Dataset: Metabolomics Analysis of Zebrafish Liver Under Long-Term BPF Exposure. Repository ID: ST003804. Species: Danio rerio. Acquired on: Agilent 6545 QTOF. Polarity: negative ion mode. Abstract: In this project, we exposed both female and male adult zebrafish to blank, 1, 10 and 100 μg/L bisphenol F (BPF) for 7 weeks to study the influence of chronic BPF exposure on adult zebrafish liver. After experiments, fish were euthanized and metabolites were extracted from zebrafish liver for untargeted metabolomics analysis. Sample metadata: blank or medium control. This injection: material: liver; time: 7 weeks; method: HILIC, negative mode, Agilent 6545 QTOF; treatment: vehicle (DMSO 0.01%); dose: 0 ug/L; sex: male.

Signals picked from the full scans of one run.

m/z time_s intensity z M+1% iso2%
175.0 429 3.7e2 - - -
115.1 429 3.6e2 - - -
79.0 432 3.7e2 - - -
105.9 433 3.3e2 - - -
536.1 434 3.1e2 - - -
177.0 436 4.2e2 - - -
87.0 436 3.7e2 - - -
827.2 437 3.7e2 - - -
608.2 437 3.2e2 - - -
143.1 443 3.4e2 - - -
281.1 446 3.7e2 - - -
210.0 446 3.4e2 - - -
83.0 451 3.0e2 - - -
445.0 453 4.3e2 - - -
81.0 457 3.6e2 - - -
85.0 457 2.8e2 - - -
176.9 458 3.1e2 - - -
140.0 459 4.4e2 - - -
166.1 459 4.1e2 - - -
322.0 461 4.0e2 - - -
115.1 463 3.9e2 - - -
237.0 468 3.7e2 - - -
191.0 468 3.0e2 - - -
161.0 473 4.3e2 - - -
339.9 480 2.7e2 - - -
149.0 482 2.6e2 - - -
147.0 483 3.0e2 - - -
139.0 485 4.0e2 - - -
155.0 485 3.1e2 - - -
143.9 485 2.6e2 - - -
175.0 485 2.3e2 - - -
85.0 492 3.8e2 - - -
79.0 492 2.7e2 - - -
123.0 499 4.3e2 - - -
167.0 499 2.4e2 - - -
200.9 507 4.5e2 - - -
85.0 516 3.3e2 - - -
87.0 532 2.6e2 - - -
85.0 542 2.7e2 - - -
97.0 554 4.0e2 - - -
